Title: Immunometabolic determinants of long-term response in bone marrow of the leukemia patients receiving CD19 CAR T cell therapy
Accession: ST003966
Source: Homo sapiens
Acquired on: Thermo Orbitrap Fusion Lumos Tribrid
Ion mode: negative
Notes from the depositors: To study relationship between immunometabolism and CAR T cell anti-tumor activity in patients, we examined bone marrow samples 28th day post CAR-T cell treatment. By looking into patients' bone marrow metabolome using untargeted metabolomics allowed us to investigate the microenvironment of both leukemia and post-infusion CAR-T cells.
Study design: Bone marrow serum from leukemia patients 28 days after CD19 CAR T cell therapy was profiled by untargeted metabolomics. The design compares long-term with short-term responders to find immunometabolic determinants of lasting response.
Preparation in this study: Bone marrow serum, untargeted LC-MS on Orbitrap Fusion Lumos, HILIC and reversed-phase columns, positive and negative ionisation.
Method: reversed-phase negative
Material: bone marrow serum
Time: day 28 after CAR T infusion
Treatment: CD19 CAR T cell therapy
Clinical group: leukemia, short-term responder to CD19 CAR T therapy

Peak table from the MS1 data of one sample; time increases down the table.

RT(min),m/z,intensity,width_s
14.26,127.870,2.8e5,61
14.33,158.979,3.1e5,61
14.34,114.934,4.2e5,21
14.43,115.921,6.7e5,5
14.59,229.874,3.1e5,61
14.62,219.846,2.8e5,52
14.63,144.942,3.9e5,59
14.70,334.912,2.1e5,42
14.71,171.941,2.5e5,58
14.81,196.941,9.7e5,58
14.81,200.933,6.6e5,58
14.81,199.936,5.8e5,57
14.85,256.955,3.2e5,51
14.85,352.875,1.9e5,48
14.88,197.940,8.8e5,56
14.88,248.919,6.3e5,49
14.88,202.913,4.0e5,49
14.88,154.947,3.2e5,59
14.88,328.895,2.2e5,52
14.88,114.952,8.2e5,50
14.88,142.947,4.9e5,58
14.88,188.908,4.0e5,49
14.88,278.874,3.3e5,43
14.88,160.842,3.1e5,19
14.88,116.947,2.7e5,52
14.88,162.839,2.7e5,23
14.88,257.819,2.0e5,31
14.90,151.071,1.0e6,65
14.90,121.044,5.6e5,65
14.90,152.117,3.5e5,66
14.90,129.056,2.3e5,106
